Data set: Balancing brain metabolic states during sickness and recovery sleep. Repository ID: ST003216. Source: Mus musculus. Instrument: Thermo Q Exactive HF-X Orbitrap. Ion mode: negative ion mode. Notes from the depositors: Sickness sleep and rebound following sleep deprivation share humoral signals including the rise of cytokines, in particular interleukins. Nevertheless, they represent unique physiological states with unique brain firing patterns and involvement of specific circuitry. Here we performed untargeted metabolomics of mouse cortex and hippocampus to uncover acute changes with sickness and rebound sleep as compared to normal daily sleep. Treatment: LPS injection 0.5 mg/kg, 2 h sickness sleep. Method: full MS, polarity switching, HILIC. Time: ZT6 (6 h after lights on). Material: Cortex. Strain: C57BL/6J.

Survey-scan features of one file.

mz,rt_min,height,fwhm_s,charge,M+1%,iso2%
145.0870,2.93,3.0e5,9,-,-,-
152.5346,2.95,2.3e6,6,-,-,-
151.0512,2.95,1.4e6,4,-,-,-
191.0197,2.95,8.9e5,4,-,-,-
132.0124,2.95,8.1e5,7,-,-,-
306.0765,2.95,7.6e5,7,-,-,-
470.1966,2.95,6.9e5,4,-,-,-
227.5869,2.95,5.2e5,7,2,47,-
103.9989,2.95,3.1e5,8,-,-,-
138.0195,2.98,3.1e6,26,-,-,-
143.1076,2.98,3.1e6,21,-,-,-
129.0920,2.98,2.3e6,19,-,-,-
130.0508,2.98,9.3e5,17,-,-,-
85.0295,3.02,1.2e6,49,-,-,-
378.2413,3.02,5.5e5,10,1,25,-
101.0607,3.04,4.4e6,7,-,-,-
93.0345,3.04,3.6e6,21,-,-,-
88.0404,3.04,3.6e5,30,-,-,-
94.9902,3.04,2.8e5,37,-,-,-
143.1076,3.06,3.2e6,20,-,-,-
432.1807,3.06,6.9e5,16,1,24,-
76.9700,3.06,5.9e5,65,-,-,-
189.0338,3.06,5.1e5,15,-,-,-
121.0294,3.08,4.4e6,10,-,-,-
91.0285,3.11,1.6e6,7,-,-,-
138.0195,3.13,3.2e6,9,-,-,-
93.0345,3.17,3.9e6,8,-,-,-
87.0452,3.17,3.5e6,3,-,-,-
103.0400,3.17,2.4e6,6,-,-,-
73.0294,3.17,2.1e6,18,-,-,-
117.0192,3.17,6.8e5,47,-,-,-
157.1232,3.19,4.2e6,16,-,-,-
96.9695,3.19,1.8e6,67,-,-,-
87.0088,3.19,1.3e6,13,-,-,-
146.0821,3.19,4.1e5,17,-,-,-
221.0301,3.19,2.8e5,16,-,-,-
121.0294,3.21,4.5e6,7,-,-,-
309.1124,3.21,3.9e5,16,-,-,-
168.0135,3.21,3.4e5,16,-,-,-
129.0192,3.23,3.0e6,7,-,-,-
89.0172,3.23,2.8e6,6,-,-,-
89.0304,3.23,2.7e6,4,-,-,-
191.0196,3.23,2.0e6,21,1,9,-
107.0362,3.23,1.7e6,4,-,-,-
181.0505,3.23,1.2e6,15,1,10,-
137.0606,3.23,4.7e5,12,-,-,-
122.0372,3.23,3.5e5,13,-,-,-
87.0452,3.25,3.5e6,34,-,-,-
167.0212,3.25,3.2e5,15,-,-,-
121.0293,3.28,4.1e6,4,-,-,-
103.0399,3.28,2.9e6,9,-,-,-
353.1451,3.28,6.3e5,10,1,21,-
129.0919,3.30,2.5e6,35,-,-,-
128.0351,3.40,3.4e6,26,-,-,-
90.0295,3.40,3.7e5,13,-,-,-
157.1232,3.41,4.2e6,21,-,-,-
71.0137,3.41,1.4e6,18,-,-,-
89.0394,3.41,1.2e6,12,-,-,-
87.0087,3.43,2.5e6,15,-,-,-
75.0086,3.43,1.3e6,19,-,-,-
89.0086,3.45,1.4e6,7,-,-,-
236.0046,3.45,7.0e5,18,-,-,-
273.0760,3.47,8.2e5,13,-,-,-
112.0231,3.47,2.9e5,11,-,-,-
88.7802,3.49,1.4e6,15,-,-,-
115.0762,3.51,4.3e6,6,-,-,-
263.0407,3.53,4.5e5,12,-,-,-
191.0195,3.55,2.2e6,19,-,-,-
157.0868,3.55,4.0e5,203,-,-,-
221.0121,3.56,2.6e6,7,-,-,-
89.2694,3.56,1.4e6,15,-,-,-
179.0559,3.56,9.8e5,11,-,-,-
270.9752,3.58,3.6e5,21,-,-,-
238.9497,3.58,2.9e5,15,-,-,-
87.0088,3.60,3.9e6,13,-,-,-
115.0206,3.60,3.6e5,12,-,-,-
192.9979,3.60,3.2e5,7,-,-,-
377.1420,3.60,3.2e5,15,-,-,-
289.0371,3.62,5.3e5,17,-,-,-
187.0485,3.62,5.2e5,12,-,-,-
89.0284,3.64,2.7e6,13,-,-,-
377.0405,3.64,7.1e5,12,-,-,-
213.1859,3.64,2.9e5,7,-,-,-
138.0194,3.66,3.4e6,20,-,-,-
178.0178,3.66,2.6e6,10,1,9,-
107.0362,3.66,1.9e6,4,-,-,-
221.0122,3.66,1.8e6,4,-,-,-
89.0398,3.66,1.5e6,6,-,-,-
91.0298,3.66,7.4e5,12,-,-,-
136.0514,3.66,5.6e5,12,-,-,-
160.0613,3.66,5.1e5,12,-,-,-
120.0565,3.66,4.4e5,12,-,-,-
147.0675,3.66,3.6e5,7,-,-,-
111.0562,3.66,3.4e5,12,-,-,-
122.0358,3.66,3.0e5,8,-,-,-
93.0344,3.68,3.9e6,30,-,-,-
89.0306,3.68,3.7e6,4,-,-,-
82.0410,3.68,7.0e5,12,-,-,-
215.1287,3.68,2.7e5,9,-,-,-
115.0763,3.70,4.3e6,3,-,-,-
143.1076,3.70,3.0e6,4,-,-,-
223.1186,3.70,6.2e5,11,-,-,-
145.0519,3.70,4.6e5,6,-,-,-
134.0471,3.71,4.2e6,6,-,-,-
187.0418,3.71,4.1e6,6,-,-,-
89.0395,3.71,1.0e6,18,-,-,-
163.0399,3.71,3.1e5,9,-,-,-
138.0195,3.73,3.1e6,7,-,-,-
89.0178,3.75,2.5e6,3,-,-,-
119.0348,3.77,5.3e5,24,-,-,-
129.0919,3.79,2.5e6,9,-,-,-
125.0242,3.79,4.9e5,15,-,-,-
191.0196,3.81,3.5e6,11,-,-,-
103.0399,3.81,3.1e6,9,1,4,-
232.0283,3.81,3.1e5,16,-,-,-
99.0086,3.83,3.2e5,19,-,-,-
89.0087,3.83,2.8e5,8,-,-,-
87.0451,3.85,3.5e6,9,-,-,-
121.0293,3.86,4.4e6,16,-,-,-
191.0195,3.88,3.8e6,4,-,-,-
187.0417,3.90,3.1e6,4,-,-,-
73.0294,3.90,2.1e6,10,-,-,-
163.0624,3.90,7.6e5,4,-,-,-
96.9773,3.90,4.6e5,73,-,-,-
171.0677,3.90,3.1e5,7,-,-,-
128.0351,3.92,3.2e6,13,-,-,-
129.0919,3.92,2.5e6,8,-,-,-
239.0436,3.92,1.4e6,13,1,5,10
93.0344,3.94,3.8e6,21,-,-,-
174.0405,3.94,1.9e6,7,-,-,-
91.0291,3.94,7.0e5,7,-,-,-
417.1164,3.94,5.1e5,11,1,22,-
143.1075,3.96,3.3e6,21,-,-,-
219.1752,3.96,3.1e6,38,-,-,-
169.0174,4.00,2.5e6,4,1,5,4
171.1389,4.00,1.7e6,154,-,-,-
364.1067,4.00,2.7e5,13,-,-,-
138.0195,4.01,3.5e6,29,-,-,-
288.0712,4.01,5.2e5,20,-,-,-
477.1770,4.03,1.1e6,20,-,-,-
637.1601,4.03,3.4e5,15,1,28,-
187.0418,4.05,7.4e5,6,-,-,-
89.0176,4.05,4.4e5,10,-,-,-
312.0947,4.05,3.2e5,15,-,-,-
533.1861,4.07,3.1e6,12,1,20,3
174.0406,4.07,2.0e6,30,-,-,-
541.1717,4.07,1.9e6,15,1,23,3
135.0440,4.07,1.9e6,15,1,6,-
84.0090,4.07,1.3e6,22,-,-,-
466.1018,4.07,8.0e5,19,-,-,-
163.0624,4.07,3.9e5,13,-,-,-
223.0392,4.07,2.8e5,11,-,-,-
121.0294,4.09,4.3e6,17,-,-,-
107.0362,4.09,1.5e6,20,-,-,-
540.1755,4.09,5.2e5,16,-,-,-
134.0354,4.11,7.4e5,4,1,6,-
134.0504,4.11,5.7e5,15,-,-,-
170.9967,4.11,4.7e5,37,-,-,-
140.9861,4.13,3.5e5,10,-,-,-
134.0510,4.13,3.3e5,6,-,-,-
157.1232,4.14,4.2e6,37,-,-,-
115.0399,4.14,9.8e5,11,-,-,-
448.0403,4.14,7.3e5,25,1,13,8
152.0021,4.14,7.0e5,11,-,-,-
96.9773,4.14,4.2e5,41,-,-,-
129.0920,4.16,2.5e6,12,-,-,-
91.0399,4.18,4.3e5,9,-,-,-
116.0352,4.20,9.6e5,7,-,-,-
96.9695,4.22,1.9e6,30,-,-,-
107.0366,4.22,8.1e5,10,-,-,-
294.9931,4.22,5.7e5,46,-,-,-
87.0451,4.24,3.8e6,19,-,-,-
143.1076,4.24,3.2e6,6,-,-,-
73.0294,4.24,2.1e6,32,-,-,-
372.9705,4.24,3.9e5,18,-,-,-
134.0503,4.24,3.0e5,7,-,-,-
128.0352,4.26,4.1e6,19,-,-,-
135.0661,4.26,2.8e6,5,-,-,-
112.0515,4.26,2.8e6,8,1,4,-
107.0362,4.26,2.2e6,6,-,-,-
109.0406,4.26,1.9e6,9,-,-,-
91.0400,4.26,1.5e6,5,-,-,-
132.0566,4.26,1.4e6,6,-,-,-
116.0352,4.26,1.1e6,10,-,-,-
145.0519,4.26,8.8e5,5,-,-,-
123.0563,4.26,6.7e5,10,-,-,-
133.0519,4.26,6.0e5,5,-,-,-
131.0362,4.26,5.1e5,5,-,-,-
171.0676,4.26,4.4e5,9,-,-,-
147.0676,4.26,4.4e5,3,-,-,-
118.0410,4.26,4.4e5,7,-,-,-
159.0676,4.26,4.0e5,6,-,-,-
157.0520,4.26,3.8e5,6,-,-,-
175.0625,4.26,3.6e5,5,-,-,-
186.0785,4.26,3.2e5,7,-,-,-
162.0672,4.26,3.1e5,5,-,-,-
149.0468,4.26,2.8e5,15,-,-,-
106.0410,4.28,2.6e6,8,-,-,-
135.9449,4.28,1.0e6,156,-,-,-
126.0307,4.28,5.2e5,152,-,-,-
